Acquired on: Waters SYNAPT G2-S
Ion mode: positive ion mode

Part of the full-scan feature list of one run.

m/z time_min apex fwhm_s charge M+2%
249.148 13.05 1.8e2 36 - -
387.137 13.11 3.9e2 23 - -
180.113 13.11 3.7e2 39 - -
151.087 13.11 3.5e2 47 - -
817.707 13.11 2.5e2 31 - -
269.207 13.11 2.0e2 24 - -
125.083 13.19 2.2e3 255 - -
123.092 13.19 1.3e3 263 - -
165.114 13.19 9.4e2 25 - -
439.149 13.19 8.0e2 20 - -
164.106 13.19 4.1e2 55 - -
107.061 13.19 3.2e2 246 - -
302.079 13.19 2.8e2 16 - -
369.298 13.19 2.2e2 28 - -
329.211 13.19 1.5e2 39 - -
243.941 13.25 1.9e3 15 - -
107.967 13.25 1.8e3 72 - -
213.111 13.25 1.6e3 83 - -
144.982 13.25 1.2e3 59 - -
437.874 13.25 1.2e3 12 - -
213.146 13.25 1.1e3 262 - -
301.161 13.25 8.8e2 71 - -
271.188 13.25 8.8e2 262 - -
842.726 13.25 8.7e2 15 - -
146.980 13.25 6.1e2 40 - -
125.108 13.25 5.7e2 15 - -
429.315 13.25 3.1e2 35 - -
148.087 13.30 1.6e3 64 - -
831.682 13.30 1.4e3 20 - -
234.894 13.30 1.0e3 23 - -
189.114 13.30 8.1e2 23 - -
216.126 13.30 5.2e2 51 - -
831.725 13.30 4.5e2 28 - -
105.954 13.38 9.1e2 88 - -
290.075 13.38 4.0e2 32 - -
122.964 13.44 2.0e3 20 - -
132.955 13.44 1.8e3 16 - -
134.954 13.44 1.5e3 12 - -
121.958 13.44 1.2e3 16 - -
105.963 13.44 1.2e3 20 - -
137.964 13.44 9.4e2 28 - -
108.961 13.52 2.2e3 16 - -
133.064 13.52 8.4e2 25 - -
744.764 13.58 1.0e3 12 - -
160.964 13.66 5.5e2 44 - -
220.934 13.66 3.0e2 33 - -
194.910 13.66 2.8e2 28 - -
111.969 13.72 1.3e3 41 - -
104.009 13.72 3.6e2 47 - -
280.984 13.72 2.9e2 44 - -
194.006 13.72 2.2e2 16 - -
206.871 13.72 2.1e2 23 - -
131.950 13.77 1.1e3 47 - -
239.957 13.77 5.7e2 43 - -
258.886 13.77 4.5e2 35 - -
192.920 13.77 4.5e2 20 - -
310.938 13.77 4.1e2 20 - -
311.836 13.77 3.9e2 31 - -
295.836 13.77 3.4e2 28 - -
173.869 13.77 3.2e2 16 - -
206.947 13.77 3.0e2 51 - -
176.934 13.77 2.6e2 32 - -
106.992 13.77 2.4e2 15 - -
112.979 13.77 2.3e2 32 - -
202.895 13.77 2.3e2 23 - -
399.799 13.77 2.0e2 39 - -
301.854 13.77 1.9e2 28 - -
205.414 13.77 1.6e2 28 - -
275.889 13.85 6.0e2 59 - -
193.930 13.85 5.5e2 70 - -
149.956 13.85 5.3e2 21 - -
408.852 13.85 5.1e2 28 - -
218.868 13.85 4.7e2 44 - -
297.874 13.85 4.1e2 67 - -
331.846 13.85 4.0e2 24 - -
261.920 13.85 3.2e2 55 - -
325.864 13.85 3.0e2 32 - -
183.959 13.85 2.9e2 39 - -
136.463 13.85 2.4e2 16 - -
269.873 13.85 2.1e2 31 - -
172.977 13.91 9.6e2 39 - -
135.992 13.91 8.3e2 31 - -
367.827 13.91 7.4e2 36 - -
262.859 13.91 7.4e2 48 - -
197.909 13.91 6.8e2 52 - -
243.901 13.91 6.3e2 35 - -
192.931 13.91 6.3e2 51 - -
173.930 13.91 5.6e2 36 - -
411.756 13.91 4.7e2 48 - -
217.860 13.91 3.6e2 52 - -
128.971 13.91 3.2e2 36 - -
412.763 13.91 3.1e2 36 - -
326.865 13.91 3.0e2 47 - -
162.939 13.91 2.6e2 28 - -
336.860 13.91 2.1e2 16 - -
233.878 13.91 2.0e2 44 - -
142.967 13.99 1.5e3 51 - -
222.959 13.99 1.0e3 47 - -
219.898 13.99 7.3e2 44 - -
219.929 13.99 5.8e2 28 - -
392.815 13.99 4.0e2 48 - -
358.843 13.99 3.3e2 28 - -
182.933 13.99 2.6e2 36 - -
183.933 13.99 2.4e2 21 - -
113.951 13.99 1.7e2 32 - -
251.870 13.99 1.4e2 44 - -
276.884 14.04 4.3e2 44 - -
348.886 14.04 4.1e2 52 - -
193.937 14.04 3.7e2 28 - -
145.930 14.04 2.9e2 28 - -
194.938 14.04 2.5e2 40 - -
387.837 14.04 2.5e2 44 - -
226.965 14.04 2.4e2 44 - -
425.832 14.04 2.2e2 47 - -
207.109 14.04 1.8e2 24 - -
194.946 14.04 1.8e2 44 - -
293.855 14.04 1.6e2 36 - -
266.915 14.12 7.0e2 59 - -
101.940 14.12 5.4e2 59 - -
193.932 14.12 5.2e2 44 - -
210.928 14.12 3.9e2 15 - -
212.395 14.12 2.7e2 23 - -
401.809 14.12 2.1e2 36 - -
254.905 14.12 1.5e2 47 - -
256.881 14.12 1.5e2 24 - -
191.932 14.18 8.4e2 60 - -
207.986 14.18 5.6e2 47 - -
288.917 14.18 4.6e2 40 - -
198.931 14.18 3.6e2 36 - -
337.860 14.18 3.3e2 31 - -
308.860 14.18 2.8e2 16 - -
295.839 14.18 2.7e2 36 - -
169.914 14.18 2.6e2 31 - -
118.921 14.18 2.5e2 16 - -
307.940 14.18 2.1e2 28 - -
263.871 14.23 3.2e2 44 - -
317.853 14.31 2.9e2 55 - -
184.943 14.31 1.6e2 24 - -
132.904 14.31 1.5e2 32 - -
215.920 14.31 1.3e2 39 - -
335.866 14.37 2.9e2 47 - -
341.863 14.37 1.4e2 44 - -
220.929 14.45 3.7e2 40 - -
103.008 14.45 2.0e2 20 - -
303.885 14.50 2.6e2 20 - -
178.909 14.50 2.0e2 39 - -
141.068 14.50 1.9e2 24 - -
142.930 14.58 2.1e2 55 - -
339.832 14.64 5.0e2 55 - -
259.910 14.64 2.1e2 44 - -
140.969 14.64 1.7e2 24 - -
295.872 14.64 1.6e2 32 - -
251.911 14.69 3.0e2 47 - -
